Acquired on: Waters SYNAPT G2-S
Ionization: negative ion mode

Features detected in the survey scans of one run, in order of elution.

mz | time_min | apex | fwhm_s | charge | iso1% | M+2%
277.144 | 11.86 | 2.3e2 | 25 | - | - | -
748.789 | 11.86 | 2.1e2 | 40 | - | - | -
597.136 | 11.86 | 1.9e2 | 48 | - | - | -
328.128 | 11.86 | 1.7e2 | 15 | - | - | -
239.068 | 11.94 | 3.9e2 | 129 | - | - | -
387.157 | 11.94 | 3.5e2 | 16 | - | - | -
250.967 | 11.94 | 3.2e2 | 72 | - | - | -
644.762 | 11.94 | 2.5e2 | 101 | - | - | -
145.051 | 11.94 | 2.2e2 | 44 | - | - | -
325.110 | 11.94 | 1.9e2 | 41 | - | - | -
360.150 | 11.94 | 1.5e2 | 48 | - | - | -
323.190 | 12.00 | 4.5e2 | 36 | - | - | -
490.818 | 12.00 | 3.5e2 | 36 | - | - | -
383.150 | 12.00 | 3.1e2 | 31 | - | - | -
816.777 | 12.00 | 2.3e2 | 84 | - | - | -
149.996 | 12.00 | 2.3e2 | 48 | - | - | -
843.786 | 12.00 | 1.5e2 | 28 | - | - | -
840.784 | 12.05 | 7.8e2 | 40 | - | - | -
333.009 | 12.05 | 3.4e2 | 20 | - | - | -
256.904 | 12.05 | 2.0e2 | 36 | - | - | -
147.066 | 12.05 | 1.6e2 | 36 | - | - | -
341.004 | 12.13 | 3.8e2 | 80 | - | - | -
740.838 | 12.13 | 3.1e2 | 28 | - | - | -
257.049 | 12.13 | 3.1e2 | 112 | - | - | -
476.841 | 12.13 | 3.0e2 | 109 | - | - | -
228.983 | 12.13 | 2.2e2 | 31 | - | - | -
337.038 | 12.13 | 2.0e2 | 88 | - | - | -
213.015 | 12.19 | 1.4e3 | 152 | - | - | -
832.750 | 12.19 | 2.9e2 | 64 | - | - | -
135.045 | 12.19 | 2.8e2 | 71 | - | - | -
338.866 | 12.19 | 2.6e2 | 88 | - | - | -
339.127 | 12.19 | 2.3e2 | 68 | - | - | -
705.813 | 12.19 | 2.0e2 | 21 | - | - | -
385.190 | 12.19 | 1.9e2 | 16 | - | - | -
266.931 | 12.19 | 1.7e2 | 53 | - | - | -
192.973 | 12.19 | 1.7e2 | 28 | - | - | -
237.035 | 12.19 | 1.5e2 | 31 | - | - | -
136.041 | 12.19 | 1.5e2 | 25 | - | - | -
209.080 | 12.27 | 3.8e2 | 101 | - | - | -
249.114 | 12.27 | 3.2e2 | 48 | - | - | -
128.035 | 12.27 | 2.6e2 | 92 | - | - | -
131.071 | 12.27 | 2.4e2 | 112 | - | - | -
321.211 | 12.27 | 2.2e2 | 56 | - | - | -
279.164 | 12.27 | 2.1e2 | 40 | - | - | -
570.839 | 12.27 | 2.1e2 | 36 | - | - | -
157.012 | 12.33 | 1.1e3 | 213 | - | - | -
265.108 | 12.33 | 9.9e2 | 40 | - | - | -
432.857 | 12.33 | 8.5e2 | 97 | - | - | -
474.842 | 12.33 | 5.9e2 | 120 | - | - | -
128.959 | 12.33 | 5.1e2 | 60 | - | - | -
830.761 | 12.33 | 4.3e2 | 56 | - | - | -
721.784 | 12.33 | 3.3e2 | 84 | - | - | -
529.146 | 12.33 | 2.9e2 | 40 | - | - | -
196.097 | 12.33 | 2.7e2 | 25 | - | - | -
544.827 | 12.33 | 2.5e2 | 125 | - | - | -
730.817 | 12.33 | 1.9e2 | 79 | - | - | -
492.814 | 12.33 | 1.7e2 | 28 | - | - | -
759.617 | 12.33 | 1.6e2 | 23 | - | - | -
441.253 | 12.40 | 9.8e2 | 36 | 1 | 25 | -
349.001 | 12.40 | 3.1e2 | 76 | - | - | -
612.814 | 12.40 | 3.1e2 | 68 | - | - | -
151.040 | 12.40 | 2.9e2 | 84 | - | - | -
333.006 | 12.40 | 2.6e2 | 56 | - | - | -
208.014 | 12.40 | 2.4e2 | 73 | - | - | -
157.037 | 12.40 | 2.4e2 | 79 | - | - | -
172.958 | 12.40 | 2.2e2 | 81 | - | - | -
138.020 | 12.46 | 4.7e2 | 112 | - | - | -
142.998 | 12.46 | 3.1e2 | 53 | - | - | -
474.187 | 12.46 | 2.8e2 | 48 | - | - | -
379.158 | 12.46 | 2.6e2 | 64 | - | - | -
773.797 | 12.46 | 2.6e2 | 92 | - | - | -
271.027 | 12.46 | 2.5e2 | 68 | - | - | -
662.831 | 12.46 | 2.5e2 | 36 | - | - | -
135.971 | 12.46 | 1.6e2 | 23 | - | - | -
385.164 | 12.52 | 6.3e2 | 41 | - | - | -
390.881 | 12.52 | 5.4e2 | 76 | - | - | -
240.929 | 12.52 | 3.3e2 | 124 | - | - | -
489.157 | 12.52 | 2.6e2 | 40 | - | - | -
444.300 | 12.52 | 2.3e2 | 63 | - | - | -
728.728 | 12.52 | 2.2e2 | 40 | - | - | -
560.803 | 12.52 | 2.1e2 | 71 | - | - | -
832.740 | 12.52 | 1.8e2 | 36 | - | - | -
280.908 | 12.60 | 9.5e2 | 81 | - | - | -
364.870 | 12.60 | 5.3e2 | 84 | - | - | -
311.202 | 12.60 | 5.3e2 | 40 | - | - | -
763.576 | 12.60 | 4.8e2 | 53 | - | - | -
806.748 | 12.60 | 4.7e2 | 43 | - | - | -
254.906 | 12.60 | 4.6e2 | 48 | - | - | -
179.055 | 12.60 | 3.8e2 | 28 | - | - | -
545.121 | 12.60 | 3.2e2 | 81 | - | - | -
127.014 | 12.60 | 2.4e2 | 25 | - | - | -
313.111 | 12.60 | 2.3e2 | 41 | - | - | -
748.793 | 12.60 | 1.9e2 | 32 | - | - | -
451.201 | 12.66 | 2.1e3 | 64 | 1 | 27 | -
165.979 | 12.66 | 5.7e2 | 56 | - | - | -
384.192 | 12.66 | 5.6e2 | 64 | - | - | -
805.623 | 12.66 | 5.5e2 | 109 | - | - | -
292.987 | 12.66 | 4.8e2 | 68 | - | - | -
558.805 | 12.66 | 4.0e2 | 73 | - | - | -
354.146 | 12.66 | 2.9e2 | 53 | - | - | -
